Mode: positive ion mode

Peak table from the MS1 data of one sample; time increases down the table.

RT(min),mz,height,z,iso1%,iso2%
17.69,615.554,4.5e1,-,-,-
17.69,449.382,1.6e1,-,-,-
17.70,563.528,5.3e1,-,-,-
17.70,682.629,4.0e1,1,65,-
17.70,598.611,3.8e1,-,-,-
17.70,521.480,3.7e1,-,-,-
17.70,668.604,3.6e1,-,-,-
17.70,714.687,3.0e1,-,-,-
17.70,509.477,2.6e1,-,-,-
17.70,766.732,1.9e1,-,-,-
17.71,619.597,4.9e1,-,-,-
17.71,561.519,4.6e1,-,-,-
17.71,532.475,3.6e1,-,-,-
17.71,689.515,2.4e1,-,-,-
17.71,478.442,2.0e1,-,-,-
17.71,459.314,1.4e1,-,-,-
17.71,270.981,1.1e1,-,-,-
17.72,600.550,5.5e1,-,-,-
17.72,688.663,5.4e1,-,-,-
17.72,494.471,2.7e1,-,-,-
17.72,466.446,1.4e1,-,-,-
17.72,642.592,5.5e1,-,-,-
17.72,629.563,4.9e1,-,-,-
17.72,587.531,4.7e1,-,-,-
17.72,675.656,3.3e1,-,-,-
17.72,705.682,2.3e1,-,-,-
17.72,505.448,1.9e1,-,-,-
17.72,527.433,1.8e1,-,-,-
17.73,704.708,5.3e1,-,-,-
17.73,546.504,4.6e1,-,-,-
17.73,508.487,4.1e1,-,-,-
17.73,571.490,3.4e1,-,-,-
17.73,443.338,2.6e1,-,-,-
17.73,530.458,1.7e1,-,-,-
17.73,555.434,1.4e1,-,-,-
17.74,637.641,4.6e1,-,-,-
17.74,520.480,3.9e1,-,-,-
17.74,413.276,3.8e1,-,-,-
17.74,401.288,3.4e1,-,-,-
17.74,711.652,2.8e1,-,-,-
17.74,679.705,2.7e1,-,-,-
17.74,529.436,2.2e1,-,-,-
17.74,817.649,1.5e1,-,-,-
17.75,551.530,5.2e1,-,-,-
17.75,549.505,5.0e1,-,-,-
17.75,684.633,4.0e1,-,-,-
17.75,313.237,4.0e1,-,-,-
17.75,559.492,3.6e1,-,-,-
17.75,570.474,2.8e1,-,-,-
17.75,506.468,2.7e1,-,-,-
17.75,497.490,2.1e1,-,-,-
17.75,744.738,2.1e1,-,-,-
17.75,415.302,1.8e1,-,-,-
17.75,331.208,1.5e1,-,-,-
17.75,407.339,1.1e1,-,-,-
17.76,692.691,5.3e1,-,-,-
17.76,635.623,5.1e1,-,-,-
17.76,539.534,4.4e1,-,-,-
17.76,556.581,3.5e1,-,-,-
17.76,643.584,3.0e1,-,-,-
17.76,494.461,2.6e1,-,-,-
17.76,694.494,2.1e1,-,-,-
17.76,542.575,1.9e1,-,-,-
17.77,585.511,3.5e1,-,-,-
17.77,385.300,3.3e1,-,-,-
17.77,742.711,3.3e1,-,-,-
17.77,491.425,2.5e1,-,-,-
17.77,575.529,5.0e1,-,-,-
17.77,642.581,3.9e1,-,-,-
17.77,523.502,3.5e1,-,-,-
17.77,495.463,3.0e1,-,-,-
17.77,584.498,2.1e1,-,-,-
17.77,170.098,1.3e1,-,-,-
17.78,686.641,4.2e1,-,-,-
17.79,538.539,5.2e1,-,-,-
17.80,724.642,1.9e1,-,-,-
17.82,312.895,5.3e1,-,-,-
17.82,406.803,4.7e1,-,-,-
17.82,109.522,2.5e1,-,-,-
17.83,183.966,5.5e1,-,-,-
17.83,488.833,3.4e1,-,-,-
17.83,178.993,3.2e1,-,-,-
17.83,533.709,2.9e1,-,-,-
17.83,723.589,1.4e1,-,-,-
17.83,240.889,4.1e1,-,-,-
17.83,342.815,3.1e1,-,-,-
17.84,156.973,4.9e1,-,-,-
17.84,126.967,3.4e1,-,-,-
17.84,130.010,1.3e1,-,-,-
17.85,127.966,2.0e1,-,-,-
17.85,592.647,2.0e1,-,-,-
17.85,131.970,1.7e1,-,-,-
17.87,212.884,2.1e1,-,-,-
17.87,163.992,2.0e1,-,-,-
17.88,446.721,2.7e1,-,-,-
17.88,525.693,1.6e1,-,-,-
17.88,211.897,1.5e1,-,-,-
17.88,139.925,1.2e1,-,-,-
17.88,396.739,3.7e1,-,-,-
17.88,217.864,3.0e1,-,-,-
17.88,487.724,1.6e1,-,-,-
17.89,253.909,5.2e1,-,-,-
17.89,133.930,4.6e1,-,-,-
17.89,353.837,3.8e1,-,-,-
17.89,379.779,1.3e1,-,-,-
17.89,102.092,1.2e1,-,-,-
17.90,165.983,5.1e1,-,-,-
17.90,508.720,1.8e1,-,-,-
17.90,189.962,1.5e1,-,-,-
17.91,145.932,4.6e1,-,-,-
17.91,358.809,4.1e1,-,-,-
17.91,167.990,1.3e1,-,-,-
17.91,130.007,1.3e1,-,-,-
17.92,270.887,5.6e1,-,-,-
17.92,184.986,3.6e1,-,-,-
17.92,140.961,3.6e1,-,-,-
17.92,420.790,3.5e1,-,-,-
17.92,294.867,2.7e1,-,-,-
17.92,170.975,1.2e1,-,-,-
17.93,156.970,5.5e1,-,-,-
17.93,434.713,2.3e1,-,-,-
17.93,109.023,1.7e1,-,-,-
17.93,136.460,1.5e1,-,-,-
17.94,117.940,2.6e1,-,-,-
17.95,143.962,4.5e1,-,-,-
17.95,176.976,2.2e1,-,-,-
17.95,137.986,2.1e1,-,-,-
17.95,566.711,1.6e1,-,-,-
17.95,683.603,7.1e0,-,-,-
17.96,109.020,2.2e1,-,-,-
17.96,264.884,9.1e0,-,-,-
17.96,102.503,8.1e0,-,-,-
17.97,125.469,1.5e1,-,-,-
17.98,304.891,4.7e1,-,-,-
17.98,512.823,4.3e1,-,-,-
17.98,180.994,2.0e1,-,-,-
17.98,462.834,7.1e0,-,-,-
17.99,112.960,5.6e1,-,-,-
17.99,131.974,1.8e1,-,-,-
17.99,111.517,1.4e1,-,-,-
17.99,642.638,1.3e1,-,-,-
17.99,173.007,7.2e0,-,-,-
17.99,110.520,3.7e1,-,-,-
17.99,263.873,3.6e1,-,-,-
17.99,260.880,3.3e1,-,-,-
17.99,148.966,1.5e1,-,-,-
17.99,187.964,1.1e1,-,-,-
17.99,186.420,7.1e0,-,-,-
18.00,223.988,1.6e1,-,-,-
18.01,301.892,2.2e1,-,-,-
18.01,492.718,1.3e1,-,-,-
18.02,276.895,3.3e1,-,-,-
18.02,153.002,2.2e1,-,-,-
18.02,108.958,1.0e1,-,-,-
18.03,158.003,1.6e1,-,-,-
18.04,714.561,9.1e0,-,-,-
18.04,464.724,7.4e0,-,-,-
18.05,124.961,1.1e1,-,-,-
18.05,102.092,1.0e1,-,-,-
18.05,365.802,1.0e1,-,-,-
18.05,509.722,3.2e1,-,-,-
18.05,117.935,2.2e1,-,-,-
18.05,334.789,1.5e1,-,-,-
18.06,126.966,2.5e1,-,-,-
18.06,597.646,2.4e1,-,-,-
18.06,111.521,1.3e1,-,-,-
18.06,113.012,9.2e0,-,-,-
18.06,116.977,9.1e0,-,-,-
18.06,642.666,7.4e0,-,-,-
18.07,238.374,1.4e1,-,-,-
18.07,185.919,1.3e1,-,-,-
18.07,235.879,7.2e0,-,-,-
18.08,581.638,9.1e0,-,-,-
18.08,508.714,8.1e0,-,-,-
18.09,318.796,3.5e1,-,-,-
18.09,435.734,1.5e1,-,-,-
18.09,186.423,9.1e0,-,-,-
18.10,131.929,1.3e1,-,-,-
18.10,102.088,9.1e0,-,-,-
18.10,365.793,8.1e0,-,-,-
18.11,185.923,1.6e1,-,-,-
18.11,136.460,1.0e1,-,-,-
18.11,130.007,8.1e0,-,-,-
18.12,494.806,1.6e1,-,-,-
18.12,293.854,7.1e0,-,-,-
18.13,115.970,5.0e1,-,-,-
18.13,480.723,2.8e1,-,-,-
18.13,218.870,1.6e1,-,-,-
18.13,449.812,9.1e0,-,-,-
18.14,259.891,4.5e1,-,-,-
18.14,244.873,3.9e1,-,-,-
18.14,126.959,1.9e1,-,-,-
18.14,146.983,1.1e1,-,-,-
18.14,334.877,8.1e0,-,-,-
18.15,217.859,1.6e1,-,-,-
18.15,127.976,8.1e0,-,-,-
18.16,242.887,9.1e0,-,-,-
18.16,454.790,8.1e0,-,-,-
18.16,241.891,3.2e1,-,-,-
18.16,256.898,2.6e1,-,-,-
18.17,103.954,7.1e0,-,-,-
18.18,108.966,1.3e1,-,-,-
18.18,481.728,1.3e1,-,-,-
18.18,183.984,1.1e1,-,-,-
18.18,153.002,1.1e1,-,-,-
18.18,102.095,9.1e0,-,-,-
18.20,236.947,7.4e0,-,-,-
18.21,410.783,1.0e1,-,-,-
18.21,263.866,4.5e1,-,-,-
18.21,146.941,9.1e0,-,-,-
18.22,244.866,2.2e1,-,-,-
18.22,141.001,1.2e1,-,-,-
18.22,230.887,1.0e1,-,-,-
18.22,108.961,7.1e0,-,-,-
18.23,159.967,5.1e1,-,-,-
18.23,525.713,7.1e0,-,-,-
18.24,112.961,3.5e1,-,-,-
18.24,184.983,1.9e1,-,-,-
18.24,100.933,1.4e1,-,-,-
18.24,257.895,8.0e0,-,-,-
18.24,146.977,7.8e0,-,-,-
18.25,242.883,9.1e0,-,-,-
18.25,195.913,7.9e0,-,-,-
18.26,100.509,2.0e1,-,-,-
18.26,185.982,1.3e1,-,-,-
18.27,263.870,4.2e1,-,-,-
18.27,140.958,2.6e1,-,-,-
18.27,143.962,4.8e1,-,-,-
18.27,131.970,1.1e1,-,-,-
18.27,176.973,8.1e0,-,-,-
18.29,102.091,2.0e1,-,-,-
18.30,111.972,4.3e1,-,-,-
18.31,186.963,5.4e1,-,-,-
18.31,193.920,1.0e1,-,-,-
18.31,153.950,8.1e0,-,-,-
18.32,304.904,1.9e1,-,-,-
18.32,187.961,8.9e0,-,-,-
18.32,156.968,2.0e1,-,-,-
18.32,131.933,1.2e1,-,-,-
18.32,125.966,1.2e1,-,-,-
18.32,277.904,1.2e1,-,-,-
18.33,235.870,1.4e1,-,-,-
18.35,141.868,7.2e0,-,-,-
18.36,159.968,4.3e1,-,-,-
18.36,408.790,3.6e1,-,-,-
18.37,115.971,2.7e1,-,-,-
18.37,201.009,1.2e1,-,-,-
18.38,260.879,1.4e1,-,-,-
18.38,146.938,1.4e1,-,-,-
18.38,102.092,1.9e1,-,-,-
18.38,318.795,1.4e1,-,-,-
18.39,111.970,3.6e1,-,-,-
18.40,100.509,1.4e1,-,-,-
18.41,114.966,4.1e1,-,-,-
18.42,145.931,3.9e1,-,-,-
18.43,182.976,3.3e1,-,-,-
18.44,126.967,1.3e1,-,-,-
18.46,241.879,1.8e1,-,-,-
18.47,262.852,1.3e1,-,-,-
18.47,131.934,1.3e1,-,-,-
18.48,159.969,3.4e1,-,-,-
18.48,453.787,1.7e1,-,-,-
18.49,135.945,2.6e1,-,-,-
18.49,142.965,4.9e1,-,-,-
18.49,193.922,1.3e1,-,-,-
18.50,143.960,4.4e1,-,-,-
18.50,244.869,1.1e1,-,-,-
18.50,129.956,8.1e0,-,-,-
18.51,107.954,1.7e1,-,-,-
18.52,100.938,1.8e1,-,-,-
18.52,287.885,1.5e1,-,-,-
18.52,111.021,8.0e0,-,-,-
18.54,512.836,8.1e0,-,-,-
18.55,145.930,3.2e1,-,-,-
18.56,114.968,2.2e1,-,-,-
18.57,184.987,1.4e1,-,-,-
18.57,303.886,9.1e0,-,-,-
18.58,246.868,4.0e1,-,-,-
18.59,142.962,4.3e1,-,-,-
18.60,195.915,7.1e0,-,-,-
18.60,246.863,3.4e1,-,-,-
18.60,146.941,2.4e1,-,-,-
18.61,145.938,4.0e1,-,-,-
18.61,135.946,3.1e1,-,-,-
18.62,159.972,2.9e1,-,-,-
18.62,158.004,1.1e1,-,-,-
18.63,131.975,9.1e0,-,-,-
18.65,112.964,1.1e1,-,-,-
18.66,130.970,3.8e1,-,-,-
18.66,155.003,2.2e1,-,-,-
18.67,140.958,9.1e0,-,-,-
18.68,159.966,2.2e1,-,-,-
18.68,102.094,1.6e1,-,-,-
18.70,139.963,3.5e1,-,-,-
18.71,130.967,3.9e1,-,-,-
18.71,262.866,1.4e1,-,-,-
18.72,111.974,1.6e1,-,-,-
18.72,112.959,1.1e1,-,-,-
18.74,135.948,3.9e1,-,-,-
18.74,100.934,2.7e1,-,-,-
18.74,163.939,1.3e1,-,-,-
18.75,142.965,3.0e1,-,-,-
18.75,185.988,8.1e0,-,-,-
18.76,186.953,2.3e1,-,-,-
18.76,115.972,1.0e1,-,-,-
18.76,117.937,4.6e1,-,-,-
18.76,111.965,9.1e0,-,-,-
18.77,193.928,1.0e1,-,-,-
18.78,259.892,1.0e1,-,-,-
18.79,114.962,1.4e1,-,-,-
18.79,262.861,1.2e1,-,-,-
18.80,263.865,1.6e1,-,-,-
18.81,146.940,2.6e1,-,-,-
18.81,246.864,2.3e1,-,-,-
18.81,163.943,1.8e1,-,-,-
18.82,275.888,1.0e1,-,-,-
18.82,111.969,9.1e0,-,-,-
18.84,201.010,1.1e1,-,-,-
18.85,115.971,7.1e0,-,-,-
18.86,182.958,1.4e1,-,-,-
18.88,185.984,8.1e0,-,-,-
18.89,159.968,2.3e1,-,-,-
18.89,102.086,1.7e1,-,-,-
18.91,114.972,1.5e1,-,-,-
18.92,115.963,8.5e0,-,-,-
18.93,143.961,3.6e1,-,-,-
18.93,235.868,1.4e1,-,-,-
18.94,117.938,4.9e1,-,-,-
18.94,102.092,1.5e1,-,-,-
18.95,287.884,7.1e0,-,-,-
18.97,107.952,2.2e1,-,-,-
18.98,128.953,4.2e1,-,-,-
18.98,163.942,1.5e1,-,-,-
18.98,111.969,1.1e1,-,-,-
18.99,154.999,1.7e1,-,-,-
19.00,159.966,1.6e1,-,-,-
19.01,145.930,3.9e1,-,-,-
19.02,303.892,9.1e0,-,-,-
19.03,139.964,2.1e1,-,-,-
19.03,195.915,9.1e0,-,-,-
19.05,241.885,1.0e1,-,-,-
19.07,130.970,3.0e1,-,-,-
19.07,142.966,2.0e1,-,-,-
19.09,107.955,2.2e1,-,-,-
19.09,185.990,1.0e1,-,-,-
19.10,128.951,3.1e1,-,-,-
19.10,246.863,1.3e1,-,-,-
19.10,102.088,1.2e1,-,-,-
19.11,143.960,3.6e1,-,-,-
19.11,142.959,2.2e1,-,-,-
19.13,116.951,1.0e1,-,-,-
19.14,135.947,5.1e1,-,-,-
19.15,139.024,9.1e0,-,-,-
19.16,146.940,2.5e1,-,-,-
19.17,145.935,5.5e1,-,-,-
19.17,130.966,2.2e1,-,-,-
19.20,114.964,1.2e1,-,-,-
19.20,186.962,2.5e1,-,-,-
19.20,163.943,2.1e1,-,-,-
19.22,142.965,2.0e1,-,-,-
19.22,408.786,1.4e1,-,-,-
19.22,185.983,9.1e0,-,-,-
19.25,145.930,4.2e1,-,-,-
19.25,107.951,2.4e1,-,-,-
19.25,414.741,8.1e0,-,-,-
19.25,149.949,7.1e0,-,-,-
19.28,246.866,1.1e1,-,-,-
19.28,453.787,8.1e0,-,-,-
19.28,115.977,7.1e0,-,-,-
19.30,111.025,7.8e0,-,-,-
19.31,182.976,1.1e1,-,-,-
19.32,146.943,2.3e1,-,-,-
19.33,186.958,2.3e1,-,-,-
19.33,142.966,2.2e1,-,-,-
19.36,145.934,4.1e1,-,-,-
19.37,155.005,1.5e1,-,-,-
19.39,195.917,9.1e0,-,-,-
19.42,111.026,7.8e0,-,-,-
